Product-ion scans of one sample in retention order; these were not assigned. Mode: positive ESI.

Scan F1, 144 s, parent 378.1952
strong (>30%): 136.0596
medium (5-30%): 235.1330 221.0923 137.0630 129.0847 120.0637 116.0530 110.0534 86.0768 84.0604
weak (<5%): 249.0897 236.1363 233.1200 190.1077 173.0809 171.0630 169.1201 156.0606 155.0671 119.0320 115.0693 84.0253

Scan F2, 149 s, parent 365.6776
strong (>30%): 244.1549 217.1213 167.0676 136.0598 129.0865 120.0647 110.0538 86.0775 84.0606
medium (5-30%): 245.1588 245.1193 226.1432 221.1193 197.1152 188.0604 171.0992 157.1184 147.0960 130.0701 121.0677 116.0551 84.0241

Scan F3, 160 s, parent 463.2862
strong (>30%): 339.1955 229.1447 226.1075 129.0860 86.0768
medium (5-30%): 453.2792 340.1983 263.1299 231.1587 230.1503 228.1599 227.1115 215.1299 205.0883 198.1120 183.1357 157.0825 118.0689 115.0691 110.0544 102.0364 84.0605

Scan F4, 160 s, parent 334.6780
strong (>30%): 229.1438 212.0909 201.1116 86.0770
medium (5-30%): 309.1355 264.1253 263.1313 202.1151 195.0640 184.0939 183.1365 167.0682 166.0712 156.0867 143.1020 141.0870 120.0632 88.0194
weak (<5%): 239.1283 213.0887 183.0991 173.1149

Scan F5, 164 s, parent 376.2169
strong (>30%): 229.1440 120.0638 86.0772
medium (5-30%): 263.1258 230.1474 217.1228 188.0566 185.1530 183.1354 121.0666
weak (<5%): 376.2168 251.1422 245.1185 223.1505 172.1023 169.1185 167.0680 166.0726 129.0854 110.0553 103.0352 84.0618

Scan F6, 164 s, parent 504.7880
strong (>30%): 230.1026 229.1444 136.0595
medium (5-30%): 468.2449 339.1968 272.1497 249.1494 231.1058 230.1452 226.1081 216.1318 215.1278 213.0757 198.1147 197.1161 169.1198 155.0683 127.0700 86.0770
weak (<5%): 325.1775 292.1226 101.0535

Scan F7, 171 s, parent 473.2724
strong (>30%): 229.1438
medium (5-30%): 245.1187 230.1492 217.1225 183.1357 120.0636 86.0764
weak (<5%): 377.2195 376.2181 263.1281 218.1248 211.1328 121.0673 116.0549 110.0520 84.0236

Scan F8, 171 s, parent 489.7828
strong (>30%): 340.1551 326.2011 229.1444 226.1083 173.1147
medium (5-30%): 453.2424 425.2470 341.1593 327.2070 312.1585 263.1309 243.0988 230.1483 215.1286 213.1168 201.1123 183.1359 136.0597 126.0362 120.0623 116.0563 86.0765

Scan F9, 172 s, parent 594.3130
strong (>30%): 245.1037
medium (5-30%): 584.3253 583.3227 472.2902 455.2623 427.2632 343.1796 342.1744 337.2161 314.1802 307.1591 279.1603 246.1059 217.1230 136.0610 101.0531 86.0767
weak (<5%): 555.3260 317.1399 300.1105 263.1298 120.0646

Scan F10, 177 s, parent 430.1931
strong (>30%): 430.1928 381.1579 380.6575
medium (5-30%): 423.1858 407.6888 407.1927 382.1613 381.6605 365.6707 343.1681 330.1328 318.1742 316.1358 311.1505 310.1500 296.1525 241.0746 213.0787 199.1715 120.0622 102.0394 86.0767

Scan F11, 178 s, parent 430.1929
strong (>30%): 430.1920 381.1600 380.6564 310.1484
medium (5-30%): 407.6895 407.1895 381.6625 343.1599 287.1508 270.1228 199.1712 185.1146 86.0781
weak (<5%): 365.6692 316.1392 314.1226 261.1170 211.0938 205.0867 197.1163 136.0594 120.0633

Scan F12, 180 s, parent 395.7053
strong (>30%): 318.1357 261.1153 245.1196 233.1173 229.1446 217.1232 155.0661 136.0581 120.0635 86.0770
medium (5-30%): 392.1860 364.1914 303.1383 302.1396 286.1706 273.1128 257.1225 252.1209 246.1153 216.1090 200.1724 119.0329

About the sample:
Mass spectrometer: maXis
Study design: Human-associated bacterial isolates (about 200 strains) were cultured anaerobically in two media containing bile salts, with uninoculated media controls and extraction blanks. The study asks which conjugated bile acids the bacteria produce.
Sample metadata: medium: reinforced clostridial medium with bile salts; time: 72 h anaerobic incubation; run type: medium control; extract: methanol; method: polar C18 reverse phase, positive ESI, maXis Q-ToF; strain: Prevotella nigrescens F0103
Dataset: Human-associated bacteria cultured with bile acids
